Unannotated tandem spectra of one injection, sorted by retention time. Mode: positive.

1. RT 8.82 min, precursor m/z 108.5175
medium (5-30%):
81.0365, 88.5812, 96.0001
strong (>30%):
87.0046, 98.5132

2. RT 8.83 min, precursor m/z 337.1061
medium (5-30%):
83.0504, 143.9923, 232.0768, 241.7865, 253.0876, 261.1321, 274.1527, 282.8083, 292.0971, 296.3268, 310.0761, 327.2259, 330.9196
strong (>30%):
337.1017

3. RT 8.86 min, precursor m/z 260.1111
medium (5-30%):
200.0577, 217.0972, 222.0770, 246.0991
strong (>30%):
189.0531, 203.0725, 205.0497, 217.0476, 227.0702, 228.0931, 229.0494, 237.0996, 249.1049, 258.1125

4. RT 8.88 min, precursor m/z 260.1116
medium (5-30%):
209.0557, 217.0478, 228.0448, 231.0670, 238.0904, 249.1055, 258.1037
strong (>30%):
189.0561, 201.0547, 202.0254, 205.0521, 217.0848, 228.0784, 229.0485

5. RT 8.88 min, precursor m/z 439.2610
medium (5-30%):
155.0109, 201.0496, 219.0789, 239.1479, 313.2709, 400.1786, 409.1427, 418.6944, 420.6902, 437.1701
strong (>30%):
337.2053, 409.1873, 409.6853, 418.1894

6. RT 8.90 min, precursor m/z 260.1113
medium (5-30%):
161.0612, 201.0557, 202.0303, 205.0459, 206.0506, 218.0526, 231.0634, 237.0891, 244.0749
strong (>30%):
189.0522, 217.0483, 219.0880, 227.0712, 229.0497

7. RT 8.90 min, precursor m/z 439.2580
medium (5-30%):
175.1536, 201.0469, 239.1486, 313.2381, 319.2008, 370.1505, 389.1312, 400.4192
strong (>30%):
183.0429, 313.2768, 337.2054, 393.2305, 403.1921, 409.1924

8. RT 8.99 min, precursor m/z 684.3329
weak (<5%):
171.1001, 241.1180, 285.1761, 303.1894, 389.0952, 531.2175, 540.2209, 541.2210, 542.2329, 553.2639, 556.2556, 568.2501, 624.2814
strong (>30%):
684.3334

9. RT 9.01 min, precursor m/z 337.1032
medium (5-30%):
154.9647, 182.0246, 223.2734, 237.0276, 249.1790, 266.2068, 271.8499, 284.2068, 285.0835, 296.9387, 303.1893, 307.1763, 317.2455
strong (>30%):
337.1037

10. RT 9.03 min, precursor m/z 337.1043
medium (5-30%):
81.0692, 115.9654, 163.1498, 166.0833, 184.0388, 253.0995, 276.2037, 276.8093, 278.0086, 281.1541, 303.1758, 308.1787, 321.8773
strong (>30%):
337.1026

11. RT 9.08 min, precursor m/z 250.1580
medium (5-30%):
107.0869, 140.1039, 166.0760, 167.9141, 169.9078, 203.0821, 204.0839, 218.1038, 220.1135, 221.1057, 230.2667, 234.1296
strong (>30%):
235.1346, 250.1613

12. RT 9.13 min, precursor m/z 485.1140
weak (<5%):
145.0609, 223.0654, 225.0620, 229.0792, 298.0847, 300.0746, 301.0659, 331.2103, 350.8853, 364.8838, 375.1590, 448.0045, 478.9003
strong (>30%):
485.1129

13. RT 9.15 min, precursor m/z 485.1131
weak (<5%):
173.1289, 223.0645, 229.0874, 300.9099, 301.0624, 319.1080, 332.8526, 357.0765, 358.1981, 366.8606, 372.8623, 389.0367, 403.3319
strong (>30%):
485.1140

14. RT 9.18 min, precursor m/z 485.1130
medium (5-30%):
131.0669, 191.8799, 229.0877, 278.1217, 292.1516, 301.3651, 323.0554, 346.2425, 374.8238, 427.2379, 440.8131, 473.8095, 483.3815
strong (>30%):
485.1082

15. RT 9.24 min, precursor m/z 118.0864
medium (5-30%):
94.9398, 96.9946, 108.0150
strong (>30%):
118.0845

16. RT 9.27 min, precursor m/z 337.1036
medium (5-30%):
182.0023, 229.0885, 231.2699, 251.0258, 272.8864, 290.8922, 291.8858, 305.0355, 308.0461, 313.1295, 313.8622, 322.0443, 329.1970
strong (>30%):
337.1043

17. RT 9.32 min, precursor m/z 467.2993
weak (<5%):
183.1718, 228.0930, 242.2195, 267.1224, 308.1210, 313.1466, 404.1852, 412.1489, 415.1027, 416.1152, 445.5401
medium (5-30%):
227.0883, 241.2166
strong (>30%):
467.2976

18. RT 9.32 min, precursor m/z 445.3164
weak (<5%):
147.0615, 183.1736, 187.0983, 319.0904, 353.1323, 405.1940, 427.3001
medium (5-30%):
242.2180, 334.1175, 336.1288, 404.1905
strong (>30%):
241.2152, 335.1256, 403.1875

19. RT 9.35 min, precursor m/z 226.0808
medium (5-30%):
81.0704, 131.0002, 167.0238, 175.0330, 187.0391, 194.0630, 194.1316, 213.0539, 214.0654, 215.0727, 221.1425
strong (>30%):
149.0139, 203.1238, 212.1351

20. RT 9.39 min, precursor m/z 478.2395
weak (<5%):
232.1156, 422.1777
medium (5-30%):
194.0961, 213.0574, 220.0856, 220.1134, 221.1176, 234.1268, 235.1358, 251.1615, 316.2043, 363.1707
strong (>30%):
250.1583, 478.2369

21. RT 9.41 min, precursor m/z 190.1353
strong (>30%):
116.0401, 126.9507, 146.0115, 153.0696, 159.9894, 167.0059, 170.0471

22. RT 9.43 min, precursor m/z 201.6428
medium (5-30%):
77.0353, 119.0852, 120.8549, 145.0646, 159.0372, 170.0989, 170.1230, 176.9716, 178.8100, 197.1407, 199.1397
strong (>30%):
179.1294, 188.1355, 190.1359

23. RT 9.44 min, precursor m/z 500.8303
weak (<5%):
135.1118, 241.1281, 300.1590, 317.1990, 317.7022, 374.2520, 374.7411, 430.2907, 435.2768, 486.8253, 487.3291, 492.3319
medium (5-30%):
498.3903
strong (>30%):
500.8301

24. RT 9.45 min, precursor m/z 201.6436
medium (5-30%):
157.0619, 160.0349, 171.0459, 176.0946, 177.9536, 180.1303, 182.2006, 195.8338, 197.9915, 200.1178
strong (>30%):
179.1272, 188.1316, 190.1360, 199.1392

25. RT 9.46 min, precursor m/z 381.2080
weak (<5%):
201.0578, 229.0523, 229.0844
medium (5-30%):
187.0824, 203.0338, 215.0290, 215.0702, 258.0847, 314.1455, 315.1449, 320.2098, 381.2102
strong (>30%):
257.0807, 313.1434

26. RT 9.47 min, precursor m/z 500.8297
weak (<5%):
187.1477, 227.1783, 305.8625, 345.7363, 430.2962, 479.3347, 498.2894
medium (5-30%):
189.1622, 201.1648, 229.0836, 373.7438, 483.3869, 498.3962
strong (>30%):
500.8296

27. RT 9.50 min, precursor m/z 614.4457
weak (<5%):
135.1161, 137.1292, 147.1081, 183.1279, 187.1487, 231.1778, 247.1647, 314.2490, 466.8197, 538.0891, 611.3823, 612.4722
medium (5-30%):
537.4063
strong (>30%):
614.4434

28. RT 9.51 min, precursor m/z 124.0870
weak (<5%):
100.0280
medium (5-30%):
83.0614, 84.9565
strong (>30%):
124.0885

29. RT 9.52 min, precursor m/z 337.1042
medium (5-30%):
157.1037, 233.1257, 259.1381, 271.8967, 275.9903, 279.0906, 289.9660, 305.0942, 314.9047, 315.1082, 316.9042, 326.0683, 333.0572
strong (>30%):
337.1048

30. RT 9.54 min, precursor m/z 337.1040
medium (5-30%):
121.1009, 154.9298, 231.0945, 258.8899, 263.0300, 283.0619, 289.8918, 299.8969, 302.9210, 308.0826, 312.0504, 315.9560, 317.1828
strong (>30%):
337.1062

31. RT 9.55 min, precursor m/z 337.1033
medium (5-30%):
203.0474, 210.0379, 212.9175, 248.8854, 249.9023, 267.9327, 271.0089, 288.8966, 295.2257, 306.1146, 309.0962, 324.0810, 330.8974
strong (>30%):
337.1051

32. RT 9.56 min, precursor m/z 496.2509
medium (5-30%):
203.0305, 215.0269, 245.0806, 257.0732, 271.0976, 315.1250, 440.1829, 487.7773, 493.3835
strong (>30%):
184.1119, 313.1449, 314.1461, 487.2607, 496.2469

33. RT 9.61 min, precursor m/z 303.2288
medium (5-30%):
85.0997, 115.0768, 219.8833, 239.8863, 242.9000, 249.1162, 258.1598, 260.9198, 263.9028, 282.9096, 287.0806, 287.1329, 296.8849
strong (>30%):
303.2310

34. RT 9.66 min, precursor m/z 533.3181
weak (<5%):
182.0963, 221.1209, 236.1382, 266.1457, 275.0629, 445.2648, 454.3538, 486.5193, 497.6684
medium (5-30%):
220.1124, 234.1274, 235.1361, 251.1623
strong (>30%):
250.1579

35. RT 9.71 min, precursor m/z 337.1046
medium (5-30%):
95.0893, 119.0760, 137.1352, 199.1487, 292.1744, 308.9033, 312.9416, 313.0539, 317.1422, 318.2473, 327.1918, 335.2562
strong (>30%):
317.2463, 337.1056

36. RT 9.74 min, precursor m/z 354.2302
weak (<5%):
83.0858, 97.0654, 169.0563, 187.1216, 196.0814, 205.0634, 288.8956, 311.7657, 311.8604
medium (5-30%):
196.1145, 205.1167, 325.0972, 335.2629
strong (>30%):
354.2319

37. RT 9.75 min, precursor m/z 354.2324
medium (5-30%):
110.9502, 142.9972, 159.0028, 182.1127, 196.1130, 197.1082, 205.1203, 214.1232, 276.9123, 299.1697, 311.8574, 318.8757, 337.2191
strong (>30%):
354.2309

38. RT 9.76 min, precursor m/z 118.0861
medium (5-30%):
94.9473
strong (>30%):
118.0856

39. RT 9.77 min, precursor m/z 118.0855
weak (<5%):
94.9403
strong (>30%):
118.0860

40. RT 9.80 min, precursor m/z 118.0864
medium (5-30%):
99.9334
strong (>30%):
118.0863

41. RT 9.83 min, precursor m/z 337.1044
medium (5-30%):
213.9750, 218.8721, 220.0716, 243.0672, 275.9288, 276.8923, 285.0652, 308.8950, 315.1188, 320.3652, 328.1412, 335.2596, 335.3467
strong (>30%):
337.1062

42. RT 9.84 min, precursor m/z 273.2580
medium (5-30%):
132.0844, 135.1182, 137.1317, 149.1355, 150.1309, 162.1374, 165.1423, 175.0429, 176.1508, 217.2018, 250.1074, 253.7717, 258.1140
strong (>30%):
273.2607

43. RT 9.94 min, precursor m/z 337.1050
medium (5-30%):
207.8601, 242.9172, 254.8676, 260.1027, 271.1440, 274.1741, 295.8506, 297.1301, 297.1787, 298.1097, 305.1177, 308.2566, 313.8727
strong (>30%):
337.1023

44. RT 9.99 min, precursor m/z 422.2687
medium (5-30%):
148.1204, 256.1040, 385.6568
strong (>30%):
147.1172, 163.1500, 189.0548, 243.1024, 255.1007, 269.1158, 368.1558, 376.6538, 377.1531, 388.1617, 405.2438

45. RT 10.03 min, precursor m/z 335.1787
weak (<5%):
141.0241, 192.0557, 215.0733, 308.9172
medium (5-30%):
167.0002, 185.0100, 203.0250, 221.0363, 241.2171, 242.2189, 245.1333, 246.1439, 261.0663
strong (>30%):
335.1785

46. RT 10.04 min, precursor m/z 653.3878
weak (<5%):
227.0883, 245.1371, 267.1218, 335.1796, 409.2566, 414.1822, 449.2901, 450.2897, 453.2189, 637.3005, 650.4341
medium (5-30%):
241.2142, 413.1799
strong (>30%):
653.3878

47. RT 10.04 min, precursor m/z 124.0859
weak (<5%):
83.0579, 102.9715
strong (>30%):
124.0858

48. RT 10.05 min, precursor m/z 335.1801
medium (5-30%):
111.1191, 167.0020, 177.0354, 185.0032, 203.0246, 221.0359, 243.0591, 261.0685, 279.0816, 294.9608, 309.8769, 314.3617
strong (>30%):
241.2153, 335.1799

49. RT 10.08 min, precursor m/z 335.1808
medium (5-30%):
149.0613, 169.0423, 185.0133, 203.0266, 241.0358, 241.2112, 243.0578, 261.0652, 295.1933, 313.3843, 315.1949
strong (>30%):
313.2097, 331.2168, 335.1810

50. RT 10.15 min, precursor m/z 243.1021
medium (5-30%):
115.0355, 160.0596, 162.0605, 175.0421, 187.0400, 190.0319, 190.0647, 195.0509, 202.0501, 202.0812, 228.2796, 228.9351
strong (>30%):
189.0526, 243.0997

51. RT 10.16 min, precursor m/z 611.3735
medium (5-30%):
116.8477, 203.1821, 255.1197, 308.1952, 405.7115, 410.7527, 411.2537, 466.2997, 470.3018, 472.4748, 522.8311, 536.7776, 583.2723
strong (>30%):
611.3685

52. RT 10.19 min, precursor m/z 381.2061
medium (5-30%):
124.0882, 133.0882, 181.0918, 196.1059, 225.1003, 248.9083, 256.2176, 266.1540, 301.9160, 313.1409, 319.1910, 379.1000
strong (>30%):
339.1603, 381.2028

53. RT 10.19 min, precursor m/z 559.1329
weak (<5%):
294.1784, 357.0717, 371.1193, 373.0916, 374.0982, 383.3329, 408.2332, 447.0856, 516.9967, 525.3633, 529.0621, 544.3281
medium (5-30%):
399.1822
strong (>30%):
559.1314

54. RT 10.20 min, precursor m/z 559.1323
weak (<5%):
223.0615, 227.0364, 299.0593, 300.0605, 301.0551, 355.0683, 357.0639, 371.1024, 372.1108, 373.0949, 399.1835, 421.0301, 534.2916
strong (>30%):
559.1315

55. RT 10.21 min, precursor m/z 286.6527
strong (>30%):
136.0629, 149.0472, 220.9367, 224.0242, 225.0434, 227.0183, 229.1965, 243.9293, 261.0239, 267.1385, 281.0260, 281.0666, 281.1723, 282.0305

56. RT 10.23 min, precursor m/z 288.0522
medium (5-30%):
81.0682, 190.8885, 206.9805, 210.0102, 224.0358, 225.0425, 241.0237, 243.0045, 245.0240, 251.0439, 266.0872, 280.0421, 281.0336
strong (>30%):
288.0525

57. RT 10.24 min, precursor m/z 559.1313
weak (<5%):
223.0659, 225.0491, 227.0456, 286.0125, 299.0689, 300.0614, 301.0585, 355.0728, 356.0751, 357.0645, 371.1113, 373.0958, 374.0980
strong (>30%):
559.1320

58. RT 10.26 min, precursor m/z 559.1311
weak (<5%):
112.0265, 227.0355, 245.1574, 323.2372, 341.2364, 349.2692, 371.0986, 373.1014, 422.2457, 516.1994, 517.2128, 557.3109
medium (5-30%):
378.2885
strong (>30%):
559.1311

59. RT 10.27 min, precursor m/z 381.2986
medium (5-30%):
175.0438, 212.2123, 283.1208, 311.9345, 313.1411, 333.2296, 340.7872, 350.2821, 359.2524, 359.7848, 371.3775, 378.7953, 379.2932
strong (>30%):
381.2969

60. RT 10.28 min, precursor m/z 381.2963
strong (>30%):
121.0284, 156.1275, 165.1772, 189.0083, 255.0059, 257.0729, 313.1391, 319.2464, 327.1051, 332.1816, 338.3408, 341.8653, 357.1707, 378.7878

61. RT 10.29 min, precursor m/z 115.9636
medium (5-30%):
74.9361
strong (>30%):
115.9646

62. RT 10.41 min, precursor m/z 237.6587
weak (<5%):
137.1307, 199.1758, 203.1806, 221.2713
medium (5-30%):
149.0114, 167.0205, 172.9826, 190.0048, 190.9910, 198.2324, 233.9371
strong (>30%):
208.1410, 217.1460, 226.1500

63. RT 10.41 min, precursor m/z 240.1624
weak (<5%):
185.0350, 199.1389, 225.0521, 226.9466
medium (5-30%):
85.1021, 95.0842, 109.1015, 131.0012, 208.1381, 227.1525
strong (>30%):
149.0111, 167.0215, 217.1455, 226.1507

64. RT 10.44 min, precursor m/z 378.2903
weak (<5%):
95.0874, 121.0266, 360.2549
medium (5-30%):
112.0270, 149.0138, 223.0504, 323.2227, 341.2315, 341.3035, 342.2404, 359.2499, 359.3181, 360.3165
strong (>30%):
378.2880

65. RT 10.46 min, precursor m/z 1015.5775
weak (<5%):
322.1635, 341.2334, 381.2974, 658.4474, 660.2705, 662.2947
medium (5-30%):
659.2722
strong (>30%):
657.2675, 658.2697

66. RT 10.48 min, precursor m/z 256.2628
weak (<5%):
81.0690, 99.9846, 117.9576, 174.8932, 177.0483, 217.0560, 219.2122, 227.0710, 233.9002, 234.9944, 244.0727, 248.9408
medium (5-30%):
229.0522
strong (>30%):
256.2613

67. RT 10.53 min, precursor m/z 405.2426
weak (<5%):
133.0474, 199.0758, 229.0839, 231.0470, 267.2626, 324.0844, 326.8174, 373.2212, 403.1881
medium (5-30%):
222.1325, 244.1029, 283.1433
strong (>30%):
243.1019, 405.2402

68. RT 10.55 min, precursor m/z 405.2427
weak (<5%):
199.0924, 211.0706, 215.1078, 244.0946, 271.8235, 325.2887, 339.9941, 390.3616
medium (5-30%):
189.0560, 227.0696, 243.1028, 245.1051, 249.1073
strong (>30%):
405.2417

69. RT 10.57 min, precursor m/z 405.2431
medium (5-30%):
109.0991, 161.1373, 192.9200, 195.0300, 213.0459, 215.1117, 225.1190, 243.0955, 270.9329, 298.0774, 358.0547, 367.0263, 369.1487
strong (>30%):
405.2441

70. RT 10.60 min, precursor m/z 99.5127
medium (5-30%):
92.9427, 96.9827, 97.1259
strong (>30%):
88.0063, 97.0078

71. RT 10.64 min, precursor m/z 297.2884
weak (<5%):
80.9474, 83.0847, 155.9724, 231.0950, 233.9055, 233.9355, 244.8953, 245.9625, 248.1491, 248.1926, 297.2906
medium (5-30%):
257.2684, 258.2723
strong (>30%):
256.2645

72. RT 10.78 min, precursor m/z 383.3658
medium (5-30%):
85.1004, 137.0945, 151.1508, 284.9745, 298.8087, 313.1447, 338.3400, 345.2399, 353.7591, 353.8559, 357.8646, 380.8441
strong (>30%):
121.0993, 383.3692

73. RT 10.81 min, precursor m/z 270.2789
strong (>30%):
105.0738, 109.0195, 126.0928, 175.0243, 176.0454, 192.9043, 203.9079, 210.0486, 222.9032, 228.0728, 228.1470, 238.7536, 247.9151, 248.0364

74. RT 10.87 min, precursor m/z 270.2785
medium (5-30%):
128.1497, 220.0379, 226.1376, 233.9176, 252.2719
strong (>30%):
270.2806

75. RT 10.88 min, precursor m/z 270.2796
strong (>30%):
183.0927, 198.1147, 214.1370, 229.8836, 243.9071, 267.8884, 268.2692

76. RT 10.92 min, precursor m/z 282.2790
medium (5-30%):
84.0820, 97.0992, 111.1139, 115.9610, 137.9631, 174.9524, 186.1829, 203.9010, 238.8770, 241.8739, 247.2190, 259.8841, 279.9023
strong (>30%):
282.2813

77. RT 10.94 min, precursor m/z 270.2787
medium (5-30%):
97.1016, 112.1095, 121.9925, 176.9928, 177.0460, 200.8716, 212.9127, 223.0060, 237.1693, 247.9998, 255.1314, 258.1718, 268.2628
strong (>30%):
270.2815

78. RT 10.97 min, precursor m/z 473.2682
medium (5-30%):
159.1143, 227.1687, 229.0808, 243.0992, 249.1850, 258.0909, 271.0960, 314.1387, 424.8590, 441.1509
strong (>30%):
257.0750, 313.1453, 417.2082, 473.2667

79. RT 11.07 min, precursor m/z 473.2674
medium (5-30%):
158.9585, 161.1359, 201.1424, 211.0887, 229.0877, 255.0669, 282.9883, 313.0839, 373.2007
strong (>30%):
257.0747, 271.0978, 313.1415, 417.2048, 473.2682

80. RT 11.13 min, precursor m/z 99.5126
medium (5-30%):
79.0175, 88.0051, 88.9979
strong (>30%):
97.0108

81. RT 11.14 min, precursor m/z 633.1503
weak (<5%):
225.0380, 225.0580, 225.0948, 226.0434, 285.0052, 286.0151, 287.0049, 299.0565, 355.0715, 356.0801, 357.0667, 371.0963, 373.0994
strong (>30%):
633.1486

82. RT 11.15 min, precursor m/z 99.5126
medium (5-30%):
88.0227, 93.0024, 97.0471
strong (>30%):
78.9997, 88.0057, 97.0096

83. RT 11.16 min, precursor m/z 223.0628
medium (5-30%):
109.1035, 137.9643, 155.9765, 164.9827, 177.9543, 179.0867, 181.9760, 182.1021, 182.9465, 189.8571, 207.0407, 209.0086
strong (>30%):
200.9693, 223.0633

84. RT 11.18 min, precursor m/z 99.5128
medium (5-30%):
87.0035, 88.0077, 94.9467, 98.0078
strong (>30%):
97.0099

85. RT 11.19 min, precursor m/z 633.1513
weak (<5%):
167.0592, 225.0428, 285.0099, 287.0125, 356.0773, 361.0303, 372.0989, 447.1200, 448.1170
medium (5-30%):
223.0655, 357.0707, 371.0977, 373.0981
strong (>30%):
633.1499

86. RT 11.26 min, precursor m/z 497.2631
weak (<5%):
181.0186, 189.0043, 332.1546, 337.1444, 369.1949, 379.1694, 455.1118
medium (5-30%):
149.1302, 201.0816, 281.1971, 335.1545, 335.2548, 495.3652
strong (>30%):
497.2653

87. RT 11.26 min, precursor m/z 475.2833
medium (5-30%):
161.1294, 203.0334, 229.0873, 240.0774, 257.0800, 259.0961, 271.1003, 283.0981, 311.1273, 314.1485, 325.1496, 419.2219
strong (>30%):
313.1432, 475.2823

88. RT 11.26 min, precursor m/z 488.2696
medium (5-30%):
89.0575, 97.0948, 128.0513, 229.0846, 261.2198, 277.1407, 317.1801, 335.1868, 349.1606, 356.0743, 398.3733, 420.7848, 481.2263
strong (>30%):
488.2687

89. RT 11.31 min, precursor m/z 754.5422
weak (<5%):
124.9982, 145.0926, 204.0722, 208.9103, 445.3284, 574.4964, 592.4839, 660.9883, 679.9875, 686.6674, 687.6245, 752.9137
medium (5-30%):
184.0731
strong (>30%):
754.5462

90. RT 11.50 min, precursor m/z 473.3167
weak (<5%):
199.8099, 203.0598, 306.1300, 419.0177
medium (5-30%):
125.9744, 250.0683, 305.1306, 362.1920, 418.2562, 470.5476
strong (>30%):
249.0658, 361.1957, 417.2571, 473.3217

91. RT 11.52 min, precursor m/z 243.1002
medium (5-30%):
82.9344, 85.1022, 116.9703, 131.0448, 155.0591, 201.0497, 203.0725, 212.8806, 214.0663, 238.9262, 239.8764
strong (>30%):
189.0558, 213.0478, 243.0991

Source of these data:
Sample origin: Citrus sinensis
MS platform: maXis 4G
Preparation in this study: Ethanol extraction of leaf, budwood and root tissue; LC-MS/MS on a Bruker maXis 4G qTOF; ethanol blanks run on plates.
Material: Budwood
Extract: ethanol
Health: Non-Survivor
Setting: orchard grove
Disease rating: 1
Strain: Parson Brown scion
Genotype: rootstock Sour Orange
Title: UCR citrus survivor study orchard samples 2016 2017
